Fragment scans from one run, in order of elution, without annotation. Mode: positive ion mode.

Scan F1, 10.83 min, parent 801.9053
117.097 ... 842
157.128 ... 467
175.136 ... 565
186.127 ... 488
380.249 ... 542
409.271 ... 576
438.291 ... 765
447.297 ... 643
467.316 ... 1000
467.814 ... 468
496.331 ... 845
496.837 ... 690
525.355 ... 683
554.371 ... 483
583.394 ... 502
679.458 ... 525
737.499 ... 471
795.548 ... 576

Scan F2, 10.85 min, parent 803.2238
117.095 ... 121
186.128 ... 108
380.249 ... 128
409.771 ... 105
438.288 ... 175
438.792 ... 96
447.295 ... 135
467.310 ... 187
467.814 ... 119
496.332 ... 161
505.339 ... 107
525.354 ... 180
554.371 ... 120
583.393 ... 89
679.458 ... 115
737.499 ... 108
795.544 ... 114
803.223 ... 1000

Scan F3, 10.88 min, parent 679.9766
216.926 ... 284
226.954 ... 292
233.177 ... 143
447.302 ... 164
496.330 ... 171
525.853 ... 142
554.382 ... 205
583.400 ... 195
676.790 ... 222
676.962 ... 497
677.216 ... 568
677.409 ... 1000
677.461 ... 585
677.708 ... 582
677.964 ... 196
678.203 ... 135
678.410 ... 424
678.466 ... 328

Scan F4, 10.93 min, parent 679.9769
99.086 ... 174
117.097 ... 379
158.969 ... 206
175.139 ... 179
226.956 ... 188
351.228 ... 129
438.295 ... 247
496.340 ... 184
525.860 ... 145
554.381 ... 146
583.387 ... 227
676.964 ... 476
677.217 ... 730
677.413 ... 1000
677.460 ... 571
677.714 ... 522
677.969 ... 260
678.413 ... 384

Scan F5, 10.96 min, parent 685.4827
87.050 ... 1000
115.079 ... 340
117.096 ... 823
157.129 ... 373
175.139 ... 773
216.927 ... 837
226.956 ... 746
233.178 ... 387
313.199 ... 453
371.251 ... 340
438.288 ... 409
447.294 ... 315
525.354 ... 351
563.378 ... 414
666.719 ... 376
670.781 ... 384
681.965 ... 795
682.219 ... 389

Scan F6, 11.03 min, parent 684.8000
87.049 ... 434
99.085 ... 131
117.096 ... 188
158.971 ... 198
175.137 ... 135
186.127 ... 143
216.926 ... 240
226.954 ... 139
255.162 ... 174
389.253 ... 233
525.347 ... 190
670.787 ... 139
680.969 ... 152
681.215 ... 1000
681.464 ... 954
681.715 ... 691
681.968 ... 400
682.214 ... 142

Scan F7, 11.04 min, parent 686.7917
87.049 ... 271
115.078 ... 68
117.095 ... 158
157.127 ... 94
175.137 ... 143
203.136 ... 96
359.209 ... 71
389.249 ... 75
431.283 ... 73
467.309 ... 122
468.306 ... 88
475.292 ... 91
490.314 ... 76
496.329 ... 126
533.333 ... 82
612.412 ... 110
683.957 ... 74
686.790 ... 1000

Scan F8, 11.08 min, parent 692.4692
117.095 ... 157
158.969 ... 242
175.136 ... 165
216.924 ... 261
226.953 ... 466
233.175 ... 140
380.242 ... 229
409.265 ... 152
438.288 ... 166
447.294 ... 177
467.813 ... 268
489.323 ... 148
548.842 ... 140
554.373 ... 195
583.396 ... 155
689.443 ... 275
690.459 ... 195
692.466 ... 1000

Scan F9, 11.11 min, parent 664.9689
87.050 ... 572
117.095 ... 374
158.969 ... 352
226.953 ... 1000
380.246 ... 381
409.270 ... 638
438.294 ... 406
447.293 ... 500
467.318 ... 362
496.341 ... 475
496.830 ... 418
505.333 ... 362
554.872 ... 594
583.386 ... 437
612.413 ... 490
621.422 ... 362
641.439 ... 365
663.429 ... 349

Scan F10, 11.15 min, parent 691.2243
87.048 ... 250
117.098 ... 261
157.125 ... 258
175.136 ... 330
216.922 ... 615
226.954 ... 951
233.179 ... 373
380.249 ... 299
409.265 ... 268
496.332 ... 563
505.338 ... 283
525.347 ... 330
687.800 ... 318
687.971 ... 302
688.216 ... 1000
688.469 ... 745
688.720 ... 409
689.442 ... 495

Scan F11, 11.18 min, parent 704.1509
87.049 ... 528
99.086 ... 233
117.096 ... 426
157.110 ... 206
157.127 ... 212
158.968 ... 312
175.137 ... 671
200.123 ... 283
226.954 ... 1000
362.933 ... 258
380.247 ... 356
389.255 ... 336
438.289 ... 230
438.792 ... 292
447.291 ... 287
496.340 ... 364
554.369 ... 283
702.474 ... 262

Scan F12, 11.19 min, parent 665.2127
87.050 ... 355
115.078 ... 336
158.967 ... 410
226.954 ... 1000
380.246 ... 465
389.252 ... 403
409.270 ... 387
438.295 ... 551
447.290 ... 293
467.308 ... 544
496.322 ... 366
525.348 ... 334
525.854 ... 277
554.367 ... 426
583.396 ... 407
583.895 ... 270
612.415 ... 265
621.419 ... 265

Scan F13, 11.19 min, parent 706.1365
81.037 ... 94
87.050 ... 332
117.096 ... 180
186.133 ... 91
226.956 ... 186
233.178 ... 93
417.245 ... 91
447.298 ... 106
583.396 ... 95
621.426 ... 87
702.473 ... 98
702.742 ... 96
702.978 ... 371
703.225 ... 328
703.477 ... 288
703.727 ... 147
704.477 ... 155
706.138 ... 1000

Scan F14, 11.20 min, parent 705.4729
81.039 ... 101
87.050 ... 377
117.095 ... 115
157.126 ... 118
175.137 ... 91
203.132 ... 110
216.927 ... 100
226.955 ... 514
496.331 ... 181
554.369 ... 89
583.398 ... 87
702.475 ... 131
702.727 ... 118
702.982 ... 263
703.231 ... 321
703.482 ... 240
703.730 ... 144
705.470 ... 1000

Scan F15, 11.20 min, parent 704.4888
87.050 ... 626
99.086 ... 174
117.097 ... 249
158.971 ... 253
175.137 ... 231
186.127 ... 310
200.120 ... 180
203.133 ... 254
226.956 ... 1000
233.175 ... 203
313.205 ... 177
409.273 ... 180
438.291 ... 190
447.301 ... 208
467.811 ... 231
702.475 ... 236
702.728 ... 401
702.980 ... 799

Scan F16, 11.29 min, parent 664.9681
90.983 ... 319
158.969 ... 560
175.136 ... 249
226.955 ... 1000
313.207 ... 272
389.255 ... 429
409.273 ... 609
438.296 ... 627
446.795 ... 249
447.297 ... 339
467.317 ... 323
496.337 ... 375
496.832 ... 382
525.853 ... 272
554.379 ... 335
554.879 ... 288
621.423 ... 249
661.460 ... 249

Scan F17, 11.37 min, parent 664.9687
87.050 ... 332
158.969 ... 501
226.955 ... 1000
389.252 ... 385
409.272 ... 613
409.775 ... 423
438.299 ... 623
447.298 ... 430
467.312 ... 710
467.810 ... 390
496.832 ... 360
505.336 ... 333
525.354 ... 529
525.853 ... 330
554.376 ... 413
583.892 ... 352
612.415 ... 333
612.917 ... 408

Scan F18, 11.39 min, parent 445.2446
90.980 ... 50
158.972 ... 73
175.039 ... 50
176.073 ... 56
399.238 ... 299
400.240 ... 61
443.300 ... 255
443.334 ... 230
445.244 ... 1000

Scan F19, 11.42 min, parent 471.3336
469.312 ... 51
471.332 ... 1000

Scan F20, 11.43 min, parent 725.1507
87.050 ... 330
117.095 ... 122
157.126 ... 58
158.969 ... 76
200.126 ... 74
203.134 ... 124
216.924 ... 70
226.955 ... 232
409.267 ... 52
438.291 ... 63
475.293 ... 67
496.332 ... 57
583.404 ... 60
612.416 ... 58
641.430 ... 66
706.979 ... 98
709.814 ... 102
725.151 ... 1000

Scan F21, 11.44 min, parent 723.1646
87.050 ... 1000
117.097 ... 442
157.129 ... 350
158.968 ... 364
203.133 ... 499
216.927 ... 415
226.957 ... 927
291.221 ... 270
389.255 ... 342
417.249 ... 332
447.304 ... 272
467.813 ... 302
533.327 ... 574
626.419 ... 296
706.736 ... 321
709.494 ... 437
720.490 ... 291
721.483 ... 428

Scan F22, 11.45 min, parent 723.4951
87.050 ... 1000
117.095 ... 317
145.089 ... 224
157.129 ... 197
158.968 ... 250
186.131 ... 253
200.123 ... 260
203.130 ... 250
226.955 ... 423
352.895 ... 303
409.271 ... 211
505.327 ... 239
706.472 ... 241
706.729 ... 298
707.239 ... 248
709.814 ... 291
720.476 ... 273
721.492 ... 257

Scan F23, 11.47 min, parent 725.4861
87.050 ... 367
117.096 ... 157
158.968 ... 109
175.135 ... 157
200.127 ... 96
203.131 ... 133
216.925 ... 110
226.952 ... 199
233.172 ... 101
261.170 ... 88
341.199 ... 78
438.288 ... 79
496.333 ... 92
706.476 ... 100
706.727 ... 145
707.472 ... 67
709.476 ... 109
725.486 ... 1000

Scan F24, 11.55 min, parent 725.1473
87.049 ... 227
117.096 ... 119
175.136 ... 117
186.122 ... 67
203.130 ... 96
216.921 ... 174
218.924 ... 84
226.955 ... 243
229.148 ... 90
341.196 ... 79
380.242 ... 72
389.247 ... 66
467.306 ... 68
679.448 ... 87
706.729 ... 93
706.978 ... 195
709.475 ... 79
725.144 ... 1000

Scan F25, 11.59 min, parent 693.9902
158.967 ... 369
216.925 ... 566
226.954 ... 1000
233.179 ... 255
409.262 ... 291
438.282 ... 304
467.310 ... 346
496.838 ... 232
554.878 ... 373
583.400 ... 291
612.396 ... 266
612.915 ... 259
679.463 ... 240
691.467 ... 848
691.720 ... 302
691.968 ... 779
692.224 ... 490
692.466 ... 485

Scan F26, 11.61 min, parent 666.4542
158.967 ... 161
226.953 ... 379
380.247 ... 95
389.251 ... 80
409.268 ... 137
438.292 ... 189
447.288 ... 91
467.308 ... 147
496.326 ... 137
496.830 ... 96
525.357 ... 94
525.850 ... 112
554.372 ... 116
583.392 ... 110
583.904 ... 84
612.412 ... 131
663.430 ... 85
666.457 ... 1000

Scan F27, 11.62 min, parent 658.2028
90.982 ... 386
158.969 ... 807
216.923 ... 1000
226.946 ... 671
315.191 ... 430
409.274 ... 449
447.296 ... 478
467.310 ... 667
467.811 ... 440
473.984 ... 522
496.328 ... 696
496.830 ... 430
505.339 ... 488
525.844 ... 478
545.365 ... 425
554.374 ... 517
569.896 ... 401
583.395 ... 778

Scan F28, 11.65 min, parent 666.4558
87.049 ... 94
157.126 ... 91
158.967 ... 188
226.955 ... 334
351.226 ... 114
389.257 ... 90
409.267 ... 91
438.288 ... 221
447.297 ... 89
467.307 ... 118
496.332 ... 160
525.352 ... 118
525.848 ... 138
554.372 ... 90
554.878 ... 109
583.387 ... 128
612.913 ... 92
666.453 ... 1000

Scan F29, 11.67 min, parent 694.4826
87.048 ... 305
117.096 ... 361
158.968 ... 511
216.926 ... 921
226.955 ... 1000
438.288 ... 648
467.309 ... 271
496.333 ... 327
525.356 ... 675
554.383 ... 321
612.915 ... 480
641.432 ... 327
679.465 ... 397
691.460 ... 697
691.722 ... 993
691.972 ... 486
692.220 ... 496
692.465 ... 639

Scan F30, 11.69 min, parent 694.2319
158.968 ... 569
216.928 ... 478
226.954 ... 1000
380.247 ... 353
409.257 ... 319
438.285 ... 381
467.305 ... 276
496.328 ... 685
496.824 ... 305
554.368 ... 330
554.871 ... 257
612.414 ... 389
679.461 ... 289
691.460 ... 962
691.719 ... 852
691.970 ... 644
692.228 ... 353
692.472 ... 597

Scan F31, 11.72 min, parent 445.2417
90.983 ... 99
107.969 ... 79
158.968 ... 58
176.069 ... 75
226.960 ... 62
341.196 ... 90
378.083 ... 60
399.237 ... 289
443.244 ... 48
443.292 ... 176
443.333 ... 171
445.241 ... 1000

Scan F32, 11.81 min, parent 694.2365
158.967 ... 230
226.953 ... 1000
409.268 ... 433
435.288 ... 330
438.285 ... 314
447.293 ... 277
467.304 ... 249
497.320 ... 228
525.352 ... 221
554.371 ... 277
554.875 ... 261
583.395 ... 226
621.420 ... 284
691.474 ... 940
691.720 ... 800
691.974 ... 928
692.226 ... 407
692.472 ... 435

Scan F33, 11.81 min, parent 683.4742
158.967 ... 100
226.951 ... 188
243.943 ... 104
409.274 ... 83
665.948 ... 101
670.466 ... 107
680.408 ... 83
680.466 ... 727
680.714 ... 1000
680.966 ... 698
681.145 ... 192
681.208 ... 475
681.466 ... 508

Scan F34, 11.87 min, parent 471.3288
132.991 ... 40
135.007 ... 43
469.390 ... 75
471.328 ... 1000

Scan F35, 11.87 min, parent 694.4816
157.106 ... 241
158.968 ... 453
216.927 ... 352
226.954 ... 923
313.201 ... 189
371.237 ... 203
389.252 ... 231
438.293 ... 192
467.304 ... 294
496.332 ... 240
554.367 ... 280
584.389 ... 268
612.413 ... 268
691.467 ... 695
691.722 ... 1000
691.968 ... 798
692.223 ... 547
692.468 ... 484

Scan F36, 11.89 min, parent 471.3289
90.981 ... 62
471.330 ... 1000

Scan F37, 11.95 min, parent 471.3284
132.989 ... 48
469.316 ... 43
469.384 ... 44
471.330 ... 1000

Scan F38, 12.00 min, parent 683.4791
87.050 ... 105
158.967 ... 109
218.923 ... 99
438.291 ... 65
438.787 ... 99
467.311 ... 119
496.330 ... 66
496.838 ... 76
525.345 ... 77
562.872 ... 68
680.465 ... 581
680.715 ... 831
680.791 ... 106
680.968 ... 1000
681.141 ... 78
681.216 ... 424
681.464 ... 266
681.720 ... 83

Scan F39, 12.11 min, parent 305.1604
91.058 ... 44
212.243 ... 126
303.145 ... 128
305.159 ... 1000

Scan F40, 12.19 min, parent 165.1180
66.041 ... 160
83.067 ... 111
107.065 ... 1000
108.069 ... 76
122.096 ... 53
124.092 ... 670
125.096 ... 77
148.090 ... 155
163.101 ... 67

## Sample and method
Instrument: impact
Run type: blank
Method: LC-MS C18 positive ESI, maXis Impact
